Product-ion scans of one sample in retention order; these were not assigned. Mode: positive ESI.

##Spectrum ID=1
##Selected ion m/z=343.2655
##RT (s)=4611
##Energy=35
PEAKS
247.2752 0.02
307.3126 0.03
325.1861 1.00
326.2562 0.02

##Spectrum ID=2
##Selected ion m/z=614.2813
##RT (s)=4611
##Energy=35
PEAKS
193.0574 0.18
253.2405 0.22
316.1776 0.17
372.2438 0.25
381.1599 0.25
395.2133 0.36
420.2126 0.18
446.4829 0.25
450.3907 0.18
467.5029 0.19
482.4473 0.17
486.1530 0.18
499.3430 0.25
509.0922 0.18
528.1911 0.20
553.5834 0.44
560.7084 0.23
563.5093 0.48
567.9881 0.18
569.7182 0.38
576.5999 0.36
577.5527 0.18
582.1783 0.28
583.9007 0.18
592.5452 0.35
595.3504 1.00
596.4376 0.96
597.2011 0.57

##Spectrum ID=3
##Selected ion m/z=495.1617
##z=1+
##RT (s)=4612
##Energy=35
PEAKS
161.0388 0.03
164.9841 0.04
182.9885 0.03
185.1101 0.10
187.0613 0.12
205.0828 0.13
300.2537 0.02
342.2706 0.04
373.1125 0.05
395.1429 1.00
451.2214 0.09
476.3662 0.04
477.2873 0.03

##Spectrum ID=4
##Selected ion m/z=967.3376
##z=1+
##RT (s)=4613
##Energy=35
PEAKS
390.4009 0.19
484.3887 0.21
508.3275 0.14
558.2140 0.33
611.2000 0.20
616.2085 0.19
625.1118 0.21
650.2570 0.14
653.1502 0.27
679.5477 0.17
693.6613 0.14
696.1772 0.24
744.0448 0.14
749.2386 0.18
770.0588 0.17
776.3098 0.23
820.6426 0.40
824.1732 0.22
829.4172 0.31
830.1923 0.20
830.7930 0.18
838.4849 0.14
847.2332 0.18
907.4756 0.14
934.9710 0.29
948.8946 1.00
951.0215 0.40
962.2361 0.14

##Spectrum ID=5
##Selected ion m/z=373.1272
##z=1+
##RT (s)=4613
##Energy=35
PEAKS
133.0919 0.13
137.0077 0.08
151.0188 0.12
153.0926 0.05
161.0820 0.15
163.1252 0.06
165.0582 0.40
177.2123 0.08
182.9487 0.20
184.0799 0.47
187.0798 0.65
205.0614 1.00
215.1541 0.06
233.1738 0.06
234.0262 0.15
258.2318 0.08
290.1180 0.08
314.2784 0.05
324.3501 0.11
325.8906 0.07
327.0878 0.11
337.4191 0.09
341.2359 0.27
344.3760 0.07
345.3215 0.07
355.3084 0.50
356.3203 0.52
357.3837 0.07

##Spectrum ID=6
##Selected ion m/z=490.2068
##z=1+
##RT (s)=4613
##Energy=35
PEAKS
183.0821 0.27
204.9288 0.19
286.9714 0.08
288.0787 0.17
309.3769 0.08
336.3884 0.09
365.2774 0.10
371.3978 0.08
373.0003 1.00
377.3214 0.10
387.7950 0.10
399.7834 0.12
404.7708 0.08
419.2835 0.08
421.4368 0.11
426.1221 0.08
431.4806 0.12
443.5265 0.09
445.3088 0.20
453.3056 0.08
458.2381 0.20
459.5198 0.11
461.5225 0.12
462.3192 0.15
471.5477 0.61
472.4953 0.61
475.1856 0.14
481.5022 0.10

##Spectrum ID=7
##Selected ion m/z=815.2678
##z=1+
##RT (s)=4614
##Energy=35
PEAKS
241.2266 0.14
317.1426 0.11
409.1451 0.14
451.2110 0.17
453.0426 0.10
470.1489 0.28
495.4055 0.17
512.3032 0.13
553.4258 0.24
558.3503 0.11
571.3943 0.15
574.4289 0.27
593.4484 0.15
670.3210 0.14
677.4274 0.26
678.3221 0.15
686.7440 0.12
694.9539 0.10
695.7217 0.11
736.0918 0.14
741.6723 0.14
752.6424 0.12
754.5081 0.18
756.6837 0.16
759.2518 0.17
770.3366 0.21
797.5688 0.20
798.6381 1.00

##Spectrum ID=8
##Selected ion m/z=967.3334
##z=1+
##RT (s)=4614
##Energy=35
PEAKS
326.2563 0.19
333.3600 0.29
457.4837 0.17
465.2505 0.17
495.2930 0.17
549.2853 0.27
551.5507 0.16
558.9196 0.34
564.7976 0.17
641.6786 0.15
652.5197 0.16
671.5721 0.15
721.2553 0.20
750.7211 0.20
821.5019 0.16
828.0704 0.15
846.2825 0.18
847.5963 0.35
851.7722 0.17
869.4688 0.16
917.7770 0.25
920.5113 0.29
921.7751 0.23
930.5239 0.26
935.1640 0.23
936.4064 0.19
948.5098 0.38
949.2756 1.00

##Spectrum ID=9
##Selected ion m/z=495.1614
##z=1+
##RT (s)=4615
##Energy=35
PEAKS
161.0590 0.06
165.0277 0.04
183.0128 0.03
185.1026 0.13
187.1098 0.12
205.1236 0.14
300.1006 0.03
342.1580 0.04
372.9937 0.07
395.1831 1.00
451.2773 0.10
476.4138 0.04
477.4449 0.02

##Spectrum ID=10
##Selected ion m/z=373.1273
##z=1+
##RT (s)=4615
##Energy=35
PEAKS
133.0122 0.18
141.0800 0.06
142.0421 0.05
150.9445 0.11
160.9721 0.21
163.1382 0.07
165.0855 0.34
177.0896 0.06
183.0563 0.38
184.0850 0.31
187.0963 0.74
205.0593 1.00
234.1809 0.10
279.2783 0.07
286.9739 0.07
309.2643 0.05
314.2306 0.09
324.2657 0.10
326.3386 0.07
327.1226 0.08
328.3799 0.10
337.2826 0.05
341.2149 0.20
344.3602 0.05
345.1781 0.10
354.2225 0.17
355.2053 0.45
356.2582 0.51

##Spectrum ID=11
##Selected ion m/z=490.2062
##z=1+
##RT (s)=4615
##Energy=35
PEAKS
165.0733 0.10
183.0510 0.15
187.1643 0.05
205.1006 0.11
253.0820 0.04
281.2537 0.04
283.3476 0.05
315.3380 0.05
336.2474 0.04
339.8448 0.04
359.2958 0.05
372.9666 1.00
401.3037 0.04
402.3698 0.05
419.4814 0.05
429.9280 0.05
431.2615 0.13
432.4382 0.06
446.2821 0.15
455.2390 0.04
457.4201 0.06
462.2140 0.07
471.4123 0.37
472.5508 0.45
473.6854 0.05
480.7362 0.06
481.3680 0.09
482.9070 0.04

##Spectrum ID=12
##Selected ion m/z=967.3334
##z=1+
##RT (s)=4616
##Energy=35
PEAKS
395.2827 0.06
495.1649 1.00
499.3936 0.04
595.3220 0.04
650.6975 0.05
657.4133 0.04
660.5383 0.05
707.3485 0.04
715.5866 0.04
725.4367 0.04
749.6093 0.03
797.4778 0.03
803.4127 0.04
839.6867 0.03
848.9806 0.08
850.5635 0.05
888.7137 0.05
892.1363 0.09
893.9732 0.04
902.4819 0.04
919.2158 0.04
923.5382 0.04
924.5761 0.11
931.4626 0.04
936.5972 0.04
949.5081 0.12
950.5233 0.06
951.1617 0.05

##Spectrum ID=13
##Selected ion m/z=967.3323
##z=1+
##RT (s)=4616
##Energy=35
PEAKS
296.2419 0.30
413.2016 0.44
512.3141 0.85
518.5295 0.49
654.6365 0.62
660.5413 0.30
663.2530 0.28
707.4268 0.44
725.2935 0.25
734.3792 0.27
736.5034 0.35
738.8224 0.39
754.4125 0.29
779.8235 0.27
809.4965 0.42
811.2584 0.90
825.5118 0.96
829.1377 0.97
837.4099 0.80
847.2761 0.25
865.3524 0.52
869.0999 0.27
879.4171 0.62
907.2599 0.32
920.9824 0.46
930.9646 0.36
948.4846 0.95
949.3764 1.00

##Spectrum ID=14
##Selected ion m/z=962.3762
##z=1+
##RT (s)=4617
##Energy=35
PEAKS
394.3323 0.47
410.1044 0.21
456.0831 0.14
489.1258 0.20
509.5645 0.31
573.4023 0.15
624.8331 0.16
639.5550 0.17
656.5878 0.20
688.6888 0.19
690.4527 0.25
721.7823 0.70
770.5228 0.14
785.5418 0.15
789.2579 0.14
795.6102 0.14
833.6787 0.42
838.1962 0.33
841.4371 0.38
843.4189 0.44
851.8794 0.25
901.6265 0.38
916.4752 0.19
918.2791 0.23
926.3494 0.15
926.9849 0.41
943.6389 1.00
944.7978 0.27

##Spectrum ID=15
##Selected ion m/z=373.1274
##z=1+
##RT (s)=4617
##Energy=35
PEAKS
133.0528 0.12
137.1533 0.06
151.0598 0.10
153.1260 0.10
161.0720 0.23
163.0227 0.07
165.0164 0.43
183.0602 0.29
184.1250 0.25
187.0981 0.66
194.2003 0.08
205.1496 1.00
233.0729 0.11
234.0713 0.26
258.2803 0.06
288.3574 0.07
322.9820 0.06
324.2037 0.09
327.2999 0.14
337.3252 0.09
340.6535 0.08
341.3535 0.26
344.4268 0.06
354.2325 0.16
355.3036 0.57
356.3165 0.73
363.3535 0.09
364.4434 0.06

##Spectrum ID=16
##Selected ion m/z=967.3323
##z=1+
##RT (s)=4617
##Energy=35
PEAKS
488.4656 0.02
495.1894 1.00
499.5634 0.02
504.4858 0.02
592.2707 0.03
609.6800 0.03
653.6114 0.03
661.4164 0.05
668.1380 0.04
708.5670 0.03
740.4241 0.02
745.5903 0.03
758.3401 0.03
765.6749 0.03
802.7425 0.03
805.0163 0.03
820.4512 0.03
823.7161 0.02
839.7031 0.06
921.4966 0.08
922.2503 0.04
924.5712 0.06
936.7348 0.03
949.8362 0.05
950.5735 0.16

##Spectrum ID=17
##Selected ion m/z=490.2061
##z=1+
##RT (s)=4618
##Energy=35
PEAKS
160.9256 0.04
165.0204 0.13
169.1662 0.05
183.0381 0.09
187.1685 0.05
205.0294 0.15
309.2200 0.04
345.1111 0.05
372.2661 0.14
373.0747 1.00
404.3457 0.06
410.3802 0.04
415.4127 0.05
425.4060 0.03
430.7558 0.04
431.7807 0.06
443.5372 0.07
444.3225 0.06
445.3936 0.03
446.2507 0.08
453.2102 0.05
455.3908 0.04
458.4718 0.05
462.3130 0.03
471.3607 0.23
472.4202 0.61
473.2396 0.07
480.4810 0.06

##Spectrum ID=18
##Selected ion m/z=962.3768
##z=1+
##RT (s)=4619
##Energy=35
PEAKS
467.2234 0.20
541.5670 0.11
601.8514 0.14
631.2744 0.12
664.3559 0.51
674.7099 0.18
701.4799 0.20
702.4345 0.11
703.4648 0.66
730.4617 0.11
745.4597 0.16
773.6661 0.12
777.3269 0.14
806.2901 0.14
810.0456 0.11
832.3622 0.23
841.5333 1.00
842.4389 0.32
843.6623 0.35
911.6915 0.14
917.3707 0.25
926.4775 0.21
932.3005 0.21
935.3691 0.13
939.9382 0.18
943.5373 0.50
944.5339 0.12
947.2027 0.33

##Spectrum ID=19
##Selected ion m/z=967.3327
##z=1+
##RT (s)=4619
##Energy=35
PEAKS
336.3499 0.03
395.1308 0.12
418.3911 0.04
495.2371 1.00
551.6888 0.03
589.3687 0.04
608.8302 0.03
620.6431 0.03
634.9061 0.03
637.1929 0.03
681.4809 0.04
741.6929 0.03
748.6863 0.05
751.0378 0.03
783.6486 0.08
796.8245 0.03
807.3805 0.05
829.8607 0.05
835.4870 0.03
839.3975 0.07
841.5118 0.03
848.6425 0.03
850.5026 0.04
905.0804 0.03
924.6404 0.06
932.3060 0.04
946.0064 0.04
949.4833 0.18

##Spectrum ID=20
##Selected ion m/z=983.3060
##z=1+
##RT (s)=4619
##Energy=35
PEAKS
331.2449 0.44
372.2966 0.15
495.9524 0.16
640.6343 0.14
675.4981 0.38
708.3881 0.16
739.5212 0.25
771.8263 0.21
787.6962 0.17
789.2072 0.17
796.6010 0.34
803.0204 0.33
816.1085 0.26
818.7930 0.13
829.6185 0.22
835.5953 0.40
853.3828 0.48
854.6227 0.36
870.3822 0.13
877.4626 0.15
908.6707 0.12
918.9866 0.15
925.2650 0.13
931.5504 0.14
936.8876 0.14
957.7426 0.26
964.4413 1.00
965.6300 0.39

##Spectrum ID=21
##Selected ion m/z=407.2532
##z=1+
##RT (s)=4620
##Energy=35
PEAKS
264.2113 0.03
296.1440 0.03
347.3758 0.14
362.3158 0.53
375.3503 0.06
379.2935 1.00
390.3169 0.10

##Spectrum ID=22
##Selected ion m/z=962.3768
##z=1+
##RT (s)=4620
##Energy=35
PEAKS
326.6520 0.17
415.2231 0.12
435.3881 0.23
496.5128 0.12
589.2762 0.15
593.3998 0.20
786.5867 0.27
801.4758 0.50
807.0847 0.12
810.3658 0.19
822.8795 0.22
832.6046 0.36
842.2859 0.23
843.6407 1.00
844.5445 0.28
846.9923 0.47
855.4473 0.20
863.7858 0.21
881.4548 0.25
888.4896 0.19
899.6873 0.27
909.4955 0.23
918.4478 0.13
925.0834 0.15
926.9134 0.27
930.3034 0.18
940.4440 0.35
944.4952 0.28

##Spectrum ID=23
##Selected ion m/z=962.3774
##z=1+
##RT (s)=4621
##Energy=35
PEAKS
327.2687 0.11
343.7230 0.16
385.4150 0.10
579.2565 0.18
636.5183 0.10
645.1937 0.11
653.5385 0.13
663.5457 0.19
705.4117 0.43
713.6310 0.14
719.7575 0.18
759.1007 0.11
767.3449 0.14
786.7017 0.22
825.3262 0.22
830.6559 0.11
841.4948 0.68
842.3691 0.38
843.2526 0.20
861.3165 0.13
884.6067 0.19
892.2877 0.24
912.5891 0.11
917.6877 0.28
925.8207 0.23
939.0634 0.16
943.7988 1.00
944.7600 0.24

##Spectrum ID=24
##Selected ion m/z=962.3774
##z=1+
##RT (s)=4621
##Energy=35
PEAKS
446.8423 0.39
572.9530 0.34
574.5625 0.27
619.5125 0.87
651.8969 0.48
689.3874 0.61
727.7204 0.31
730.7361 0.29
737.2668 0.26
745.7477 0.55
762.4650 0.41
769.6769 0.27
787.4623 0.74
798.2629 0.45
802.0445 0.54
824.6417 0.33
834.9047 0.26
846.4842 0.32
863.2748 0.50
870.0939 0.32
880.3957 0.49
901.3926 0.75
903.4119 0.76
919.9564 0.53
927.7889 0.27
929.4619 0.54
944.4895 1.00
945.2209 0.44

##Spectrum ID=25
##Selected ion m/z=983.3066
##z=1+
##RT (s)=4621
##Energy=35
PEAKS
365.0637 0.72
419.0383 0.17
461.6688 0.16
503.3328 0.22
581.1230 0.19
640.9886 0.40
673.5403 0.30
744.1973 0.19
771.4841 0.21
803.3616 0.20
809.2921 0.17
835.4044 0.40
847.7792 0.16
848.4452 0.17
853.3491 0.37
854.1171 0.31
854.8013 0.21
863.3429 0.30
882.2026 0.59
883.9159 0.36
907.7662 0.24
919.5984 0.52
936.2734 0.32
947.6288 0.25
950.4336 0.17
955.6572 0.24
964.6807 1.00
965.5360 0.38

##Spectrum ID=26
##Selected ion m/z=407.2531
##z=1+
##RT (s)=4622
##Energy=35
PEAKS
264.2372 0.03
296.2126 0.03
347.2993 0.13
361.3304 0.14
362.2883 0.61
375.3795 0.05
379.2940 1.00
390.3148 0.12

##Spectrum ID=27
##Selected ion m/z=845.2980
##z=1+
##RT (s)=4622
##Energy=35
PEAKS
302.3466 0.15
325.3758 0.18
374.1436 0.23
393.0695 0.19
399.4543 0.38
511.3339 0.17
517.2455 0.21
519.3055 0.17
535.3766 0.19
549.4047 0.17
559.3300 0.16
627.7953 0.33
638.6684 0.28
667.6125 0.18
669.5347 0.23
715.4067 0.19
720.2534 0.23
776.5751 0.30
780.5781 0.28
797.1944 1.00
799.6148 0.21
800.9592 0.17
808.8182 0.48
809.6103 0.26
813.3088 0.51
826.9868 0.96
827.7458 0.35
828.7095 0.28

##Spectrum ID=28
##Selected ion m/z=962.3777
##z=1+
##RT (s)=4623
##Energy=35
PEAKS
324.3331 0.22
431.3346 0.23
491.3376 0.22
496.6788 0.26
573.5482 0.22
584.3457 0.24
610.5473 0.29
638.5823 0.20
639.5179 0.24
697.4753 0.26
703.3781 0.34
705.2535 0.53
712.7413 0.21
724.5538 0.22
744.4012 0.26
804.9058 0.29
816.7662 0.26
823.4083 0.23
824.4702 0.51
833.9238 0.34
835.4939 0.28
842.3895 0.33
843.3723 0.39
866.3581 0.60
902.4888 0.33
912.5187 0.40
930.5231 0.69
944.8377 1.00

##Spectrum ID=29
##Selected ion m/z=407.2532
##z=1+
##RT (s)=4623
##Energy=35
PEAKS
264.2748 0.03
296.1876 0.02
347.2902 0.12
361.3418 0.14
362.3207 0.60
375.4002 0.06
379.2910 1.00
390.3191 0.11

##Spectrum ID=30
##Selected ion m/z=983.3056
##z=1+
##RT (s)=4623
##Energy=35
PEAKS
345.1855 0.32
369.0815 0.20
463.4196 0.23
478.2750 0.30
498.4834 0.35
507.2442 0.29
580.4541 0.22
591.6326 0.27
594.2534 0.34
610.9697 0.33
620.2573 0.42
686.6268 0.36
708.3528 0.31
742.5228 0.25
822.5231 0.31
835.7677 0.57
852.4851 0.22
854.7009 0.46
878.7913 0.22
883.4944 0.30
887.6602 0.26
894.6040 0.25
908.4679 0.45
936.7892 0.88
964.5542 0.24
965.7195 1.00
968.2036 0.27
981.4532 0.51

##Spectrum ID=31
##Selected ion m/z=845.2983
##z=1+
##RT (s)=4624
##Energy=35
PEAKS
384.3875 0.07
385.3981 0.07
395.3158 0.09
409.3124 0.08
411.3353 0.46
441.4554 0.09
568.5453 0.24
578.0944 0.11
592.3241 0.07
612.3946 0.08
634.5685 0.09
678.3776 0.07
695.6282 0.07
697.4723 0.33
698.4332 0.14
713.6432 0.11
757.6020 0.07
795.8292 0.08
797.5528 0.35
799.8703 0.08
801.8052 0.07
808.4949 0.13
809.2377 0.10
813.8914 0.18
816.7439 0.09
817.3868 0.08
826.3235 1.00
827.5570 0.31

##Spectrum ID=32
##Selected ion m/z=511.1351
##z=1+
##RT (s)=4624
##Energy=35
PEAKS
192.9341 0.04
201.0275 0.04
205.1537 0.07
253.1323 0.05
301.2363 0.25
323.3536 0.04
329.9312 0.05
333.2084 0.07
369.8132 0.04
373.0136 0.10
377.3884 0.08
381.1114 0.05
391.1743 0.05
397.3281 0.06
407.1387 0.05
411.0982 1.00
418.3870 0.04
437.4537 0.07
453.4684 0.05
465.4221 0.04
466.4164 0.04
467.4170 0.10
474.1131 0.05
474.8253 0.09
479.4138 0.10
481.2986 0.24
492.4008 0.30
493.4377 0.38

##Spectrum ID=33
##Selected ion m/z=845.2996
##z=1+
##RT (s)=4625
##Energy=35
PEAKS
353.3703 0.15
411.2803 0.73
435.6595 0.28
467.1055 0.20
510.6061 0.22
582.2382 0.14
632.8495 0.22
641.0129 0.18
647.0676 0.22
666.2023 0.15
685.6057 0.21
697.2446 0.41
702.6324 0.17
715.2945 0.34
726.8709 0.14
727.4716 0.25
742.6513 0.19
769.0052 0.24
790.2941 0.15
791.2305 0.15
793.2347 0.20
797.3170 0.77
800.8423 0.38
808.7429 0.54
809.5021 0.52
812.3475 0.15
826.6308 1.00
827.4155 0.38

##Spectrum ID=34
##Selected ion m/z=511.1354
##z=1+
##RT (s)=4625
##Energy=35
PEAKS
239.2438 0.05
274.2695 0.04
301.0756 0.19
324.7196 0.07
344.2648 0.07
347.4096 0.10
351.1788 0.05
372.3992 0.08
381.2060 0.05
393.3654 0.08
411.2033 1.00
419.4227 0.06
423.3740 0.06
437.2724 0.12
446.9675 0.06
451.4125 0.20
452.3835 0.08
465.3049 0.11
466.8976 0.09
480.8668 0.24
481.9680 0.10
483.1578 0.09
488.4056 0.07
492.4197 0.37
493.3830 0.60
494.4877 0.04
501.8311 0.20
502.5228 0.06

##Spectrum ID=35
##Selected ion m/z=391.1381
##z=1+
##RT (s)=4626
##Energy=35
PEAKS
149.0467 0.35
163.0725 0.09
165.0421 0.25
167.0351 0.17
169.9805 0.07
182.9509 0.30
186.9100 0.08
198.0498 0.06
205.0728 0.24
222.8808 0.06
278.1996 0.07
279.0389 0.07
326.1707 0.08
330.2647 0.32
331.3328 0.13
341.0570 0.14
342.3355 0.07
344.2452 0.09
345.2469 0.07
347.4289 0.06
355.1810 0.06
358.2712 0.08
359.4139 0.07
362.3365 0.67
363.3040 0.20
372.3159 0.65
373.1091 1.00
374.3105 0.08

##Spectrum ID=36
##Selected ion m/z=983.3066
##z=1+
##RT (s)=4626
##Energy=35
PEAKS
355.8484 0.29
371.4503 0.26
413.1001 0.25
611.5084 0.27
623.7479 0.35
648.2986 0.21
673.9489 0.18
774.5822 0.21
815.2906 0.30
817.5968 0.25
821.7733 0.29
835.6703 0.20
836.6405 0.73
853.7463 0.32
854.6437 0.73
855.4502 0.75
857.8961 0.29
864.9749 0.19
884.1472 0.40
890.4242 0.33
921.5214 0.42
934.4476 0.51
939.7927 0.41
945.7017 0.23
948.5610 0.17
965.3254 0.41
966.3789 1.00
967.0596 0.35

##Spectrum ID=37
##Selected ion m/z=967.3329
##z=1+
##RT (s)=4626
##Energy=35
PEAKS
274.2316 0.10
414.3339 0.12
495.2364 1.00
496.1909 0.43
505.4055 0.13
584.4644 0.08
612.4135 0.07
625.4547 0.10
643.4716 0.11
644.6786 0.11
661.8913 0.24
668.2721 0.23
724.5803 0.09
727.2935 0.20
741.1821 0.09
767.7975 0.11
769.6306 0.08
789.3114 0.08
803.8034 0.09
821.6998 0.20
839.7330 0.43
850.3034 0.16
853.5151 0.08
888.6783 0.10
933.8209 0.11
938.4188 0.20
950.0283 0.18
950.7019 0.47

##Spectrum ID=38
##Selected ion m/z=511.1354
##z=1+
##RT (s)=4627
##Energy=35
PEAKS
205.0343 0.09
237.2642 0.07
265.0727 0.06
301.0377 0.30
318.3001 0.06
351.2113 0.09
353.3482 0.10
359.3242 0.07
373.1107 0.09
377.3348 0.07
392.3808 0.06
398.3466 0.06
411.1111 1.00
436.4808 0.09
437.2579 0.08
446.9435 0.12
451.1373 0.06
452.1385 0.14
464.1461 0.07
465.5358 0.07
466.3333 0.08
474.6536 0.07
478.2053 0.06
479.3043 0.11
480.7915 0.08
481.4414 0.09
492.4203 0.18
493.3848 0.53

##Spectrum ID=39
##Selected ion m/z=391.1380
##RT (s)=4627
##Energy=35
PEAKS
133.0749 0.07
149.0062 0.32
161.0109 0.06
162.8932 0.07
164.9616 0.18
167.1117 0.15
183.0027 0.27
186.8982 0.07
205.0630 0.26
220.2803 0.06
279.0986 0.05
292.2843 0.05
326.2293 0.09
330.3199 0.32
331.3047 0.13
333.1394 0.05
340.3925 0.05
341.3250 0.19
344.2755 0.10
345.1907 0.06
355.3208 0.06
358.3863 0.16
359.3072 0.12
362.3092 0.72
363.3894 0.23
372.4359 0.86
373.3278 1.00
374.2824 0.07

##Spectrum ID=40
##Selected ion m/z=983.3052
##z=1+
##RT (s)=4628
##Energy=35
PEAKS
420.0663 0.19
420.8589 0.17
465.1372 0.21
516.7340 0.16
666.1700 0.22
685.2432 0.22
713.5075 0.32
727.5618 0.16
728.3577 0.38
743.2999 0.18
749.7921 0.21
803.7423 0.30
814.8251 0.28
818.3389 0.20
823.4102 0.29
837.4109 0.19
883.0404 0.15
891.3210 0.40
915.5630 0.16
923.6691 0.35
935.5031 0.16
940.8585 0.21
943.3163 0.27
949.8743 0.17
950.8464 0.22
965.3336 1.00
966.4277 0.59
970.2476 0.16

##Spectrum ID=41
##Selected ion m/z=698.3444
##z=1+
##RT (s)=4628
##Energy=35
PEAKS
391.4664 0.06
466.3295 0.03
551.4076 1.00
569.3882 0.13
623.4496 0.08
680.5688 0.02

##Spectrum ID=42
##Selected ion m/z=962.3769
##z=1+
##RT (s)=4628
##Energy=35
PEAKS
332.3054 0.20
370.2007 0.17
385.8030 0.17
522.4918 0.15
553.6336 0.15
555.7934 0.23
583.0999 0.24
640.6929 0.16
653.3700 0.18
703.4836 0.27
799.6348 0.13
845.3766 0.25
858.3336 0.15
862.4658 0.23
864.3002 0.29
871.2079 0.24
885.6832 0.24
888.7679 0.19
894.9277 0.13
898.7086 0.18
901.5804 0.34
905.0565 0.23
906.5833 0.24
916.5613 0.19
936.8427 0.25
941.1649 1.00
945.6008 0.53
946.4465 0.41

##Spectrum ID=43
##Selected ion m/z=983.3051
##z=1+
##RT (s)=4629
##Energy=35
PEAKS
476.5132 0.13
499.1909 0.13
511.3914 0.29
535.3225 0.15
568.6537 0.13
577.3040 0.17
673.3143 0.15
677.5820 0.15
726.2300 0.19
734.4825 0.15
779.7386 0.13
789.5106 0.14
818.5081 0.24
836.7896 0.50
845.5071 0.18
853.4879 0.23
863.8593 0.30
890.4504 0.26
891.4476 0.22
908.3274 0.35
922.2537 0.15
947.5140 0.32
951.3715 0.18
960.8445 0.32
965.4325 1.00
966.8287 0.36
967.4661 0.16
969.4604 0.37

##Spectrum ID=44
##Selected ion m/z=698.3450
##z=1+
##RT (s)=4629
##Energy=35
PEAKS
391.3519 0.08
423.2558 0.02
466.2682 0.02
551.4154 1.00
569.3848 0.13
623.4134 0.06
680.2913 0.02

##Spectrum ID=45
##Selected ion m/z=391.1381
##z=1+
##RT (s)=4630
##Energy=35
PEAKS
149.0096 0.46
160.0765 0.05
160.8720 0.05
163.0619 0.06
165.0020 0.14
166.9590 0.15
183.0638 0.23
198.1249 0.08
205.1833 0.19
247.2472 0.05
264.3172 0.04
274.2830 0.04
278.2903 0.09
279.0922 0.10
292.2164 0.06
330.3739 0.30
331.3226 0.08
341.1271 0.17
342.3367 0.07
344.1935 0.15
345.0167 0.05
358.2845 0.19
359.3470 0.13
362.2684 0.72
363.4072 0.21
372.3351 0.74
373.2166 1.00
374.1597 0.07

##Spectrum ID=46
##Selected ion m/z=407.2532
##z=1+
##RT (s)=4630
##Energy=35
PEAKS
264.2061 0.04
296.1945 0.04
347.2958 0.11
348.3326 0.06
361.3448 0.11
362.3185 0.59
363.3462 0.26
375.2720 0.07
376.4276 0.02
379.3291 1.00
380.2738 0.45
389.3344 0.04
390.3476 0.19
391.3442 0.05

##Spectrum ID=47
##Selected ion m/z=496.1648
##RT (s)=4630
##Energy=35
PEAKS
160.9571 0.04
164.9581 0.06
182.9849 0.04
185.0871 0.13
186.2347 0.05
187.0523 0.12
188.0234 0.05
205.0369 0.17
206.0576 0.04
373.0560 0.07
374.1930 0.03
395.1284 1.00
396.1712 0.60
451.2798 0.09
452.2850 0.06
477.3659 0.04
478.3275 0.06

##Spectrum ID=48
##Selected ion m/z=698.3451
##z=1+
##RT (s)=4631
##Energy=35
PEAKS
391.4223 0.07
466.2647 0.02
551.4108 1.00
569.3110 0.10
623.4416 0.04

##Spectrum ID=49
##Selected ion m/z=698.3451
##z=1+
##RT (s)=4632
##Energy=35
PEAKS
391.3932 0.07
466.3779 0.03
551.4175 1.00
552.4406 0.40
569.3923 0.15
570.3834 0.04
623.4641 0.06
624.4742 0.02

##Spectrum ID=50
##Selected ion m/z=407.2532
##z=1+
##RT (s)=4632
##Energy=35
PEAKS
264.2048 0.03
296.1472 0.04
347.2825 0.12
348.4180 0.05
361.3968 0.12
362.3890 0.55
363.3132 0.24
375.3130 0.07
376.4241 0.03
379.3304 1.00
380.3058 0.41
389.3091 0.04
390.3692 0.17
391.4275 0.05

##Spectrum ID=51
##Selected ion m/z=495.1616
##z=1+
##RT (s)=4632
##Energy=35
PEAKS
160.9650 0.05
162.1007 0.02
165.0381 0.04
182.9576 0.05
185.0446 0.12
186.0412 0.03
187.0158 0.17
188.1154 0.04
205.0641 0.17
206.1175 0.05
372.9944 0.05
374.1090 0.03
395.1531 1.00
396.2560 0.64
451.2574 0.09
452.3138 0.12
477.4146 0.03
478.4153 0.06

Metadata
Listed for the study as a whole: Petroselinum crispum, blank sample
Mass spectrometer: LTQ-FT (Thermo Fisher Scientific)
Run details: treatment: cultivation shelf grown; cultivar: Paramount; tissue: root; organism: Petroselinum crispum
Project: LC-MS analysis of parsley
